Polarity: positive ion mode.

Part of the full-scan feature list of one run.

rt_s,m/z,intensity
43,670.831,1.7e2
43,525.898,1.5e2
43,644.860,1.5e2
43,414.888,1.3e2
43,613.874,1.2e2
43,140.962,1.2e2
43,754.852,1.2e2
43,452.896,1.1e2
43,755.845,1.0e2
43,496.903,9.9e1
44,254.940,1.1e2
44,527.889,1.1e2
44,269.946,1.1e2
44,128.019,1.4e2
46,236.904,2.6e2
46,526.753,3.6e2
46,442.791,2.8e2
46,528.747,1.6e2
46,610.714,1.1e2
47,274.872,5.3e2
47,542.726,3.7e2
47,458.766,3.1e2
47,544.725,2.0e2
47,190.911,1.7e2
47,206.881,1.5e3
47,122.922,1.1e3
47,380.762,4.7e2
47,616.669,2.4e2
47,532.708,2.4e2
47,700.632,2.1e2
47,448.749,1.8e2
47,876.515,1.2e2
47,852.573,9.5e1
48,290.843,2.5e3
48,292.844,8.8e2
48,208.883,4.7e2
48,364.790,2.7e2
48,632.644,2.4e2
48,124.923,2.1e2
48,382.760,1.9e2
48,548.682,1.8e2
48,634.646,1.7e2
48,718.601,1.6e2
48,622.630,1.6e2
48,600.697,1.4e2
48,708.589,1.3e2
48,294.842,1.1e2
48,960.476,9.5e1
48,196.871,9.9e1
49,208.970,9.6e2
49,175.116,7.3e2
49,222.027,2.6e2
50,105.110,1.3e2
50,484.696,1.2e2
50,184.073,2.2e2
51,147.074,6.6e2
51,305.132,1.5e2
51,258.108,1.4e2
51,148.056,7.2e2
51,130.044,5.6e2
51,102.053,1.6e2
51,120.065,9.6e1
52,104.069,4.4e2
52,215.016,1.9e2
52,219.025,2.3e2
52,177.060,1.0e2
53,203.051,1.4e2
53,455.104,2.6e3
53,564.208,5.9e2
53,456.113,5.1e2
53,457.109,4.3e2
53,138.052,3.7e2
53,563.222,3.5e2
53,439.135,3.4e2
53,520.217,1.3e2
54,293.060,6.2e2
54,295.063,1.8e2
54,402.158,1.3e2
55,116.067,4.7e2
55,255.106,1.2e2
55,161.091,1.6e2
56,348.064,1.1e3
56,543.124,9.6e2
56,276.115,4.8e2
56,343.120,4.0e2
56,335.061,3.9e2
56,127.037,3.0e2
56,505.169,2.6e2
56,145.048,2.2e2
56,325.036,1.6e2
56,163.058,1.5e2
56,685.232,1.4e2
56,289.087,1.4e2
56,867.245,1.3e2
56,123.055,1.2e2
56,706.182,1.1e2
56,332.131,9.6e1
56,652.223,9.4e1
56,503.203,2.1e2
56,527.153,1.1e2
56,326.110,1.0e2
57,381.062,3.3e3
57,382.072,1.0e3
57,490.172,4.6e2
57,1065.301,2.2e2
57,1407.422,1.3e2
57,476.159,1.3e2
57,696.212,1.1e2
57,643.163,1.0e2
57,783.204,9.3e1
57,365.100,8.3e2
57,383.074,7.8e2
57,723.191,5.2e2
57,263.013,4.2e2
57,261.042,1.3e2
58,460.197,5.0e2
58,118.084,3.3e2
58,805.176,1.2e2
58,455.111,1.1e2
58,185.006,1.1e2
58,277.029,2.0e2
58,859.109,1.4e2
59,242.988,2.8e2
59,517.002,1.7e2
65,247.038,1.0e2
75,276.117,9.6e1
77,263.015,1.1e2
80,348.062,1.1e3
80,484.112,2.4e2
80,118.085,2.4e2
80,364.062,1.1e2
81,185.006,2.0e2
81,277.028,9.7e1
85,150.057,1.6e2
86,133.031,9.8e1
90,169.012,1.7e2
90,227.014,1.3e2
90,242.989,1.6e2
91,393.978,2.5e2
91,139.001,2.1e2
91,129.017,2.1e2
91,437.968,2.0e2
91,438.975,1.9e2
92,215.014,1.3e2
93,337.084,4.3e2
93,673.176,1.9e2
93,338.089,9.6e1
109,643.163,5.9e2
109,130.049,1.2e2
110,322.079,5.4e2
110,323.078,9.2e1
111,332.129,3.1e2
111,229.154,1.3e2
111,113.033,1.3e2
112,229.152,1.1e2
113,183.084,1.0e2
113,182.076,6.3e2
113,165.052,4.3e2
113,136.073,2.6e2
114,307.076,3.0e2
114,147.043,9.8e1
114,613.152,2.6e2
114,101.022,1.4e2
114,484.113,9.3e1
118,132.097,4.1e2
118,348.067,2.2e2
119,269.105,5.1e2
119,136.059,4.2e2
123,152.056,1.0e2
127,346.111,1.1e2
128,334.159,1.2e2
130,229.152,1.5e2
132,261.142,1.4e2
136,335.129,1.3e2
136,160.075,1.2e2
136,203.138,1.1e2
141,283.127,9.3e1
144,217.152,9.9e1
146,305.118,1.7e2
146,305.121,1.4e2
150,286.175,1.2e2
153,167.089,1.9e2
153,121.082,1.7e2
155,379.156,1.2e2
156,434.151,1.2e2
156,434.156,1.6e2
157,368.095,1.3e2
159,384.110,3.9e2
160,203.136,9.4e1
161,281.146,1.9e2
163,220.114,4.3e2
163,242.102,9.4e1
163,404.146,9.4e1
164,219.132,2.6e2
167,219.049,1.5e2
167,259.041,1.4e2
171,259.041,1.4e2
172,203.136,1.7e2
172,233.151,1.6e2
172,219.048,1.5e2
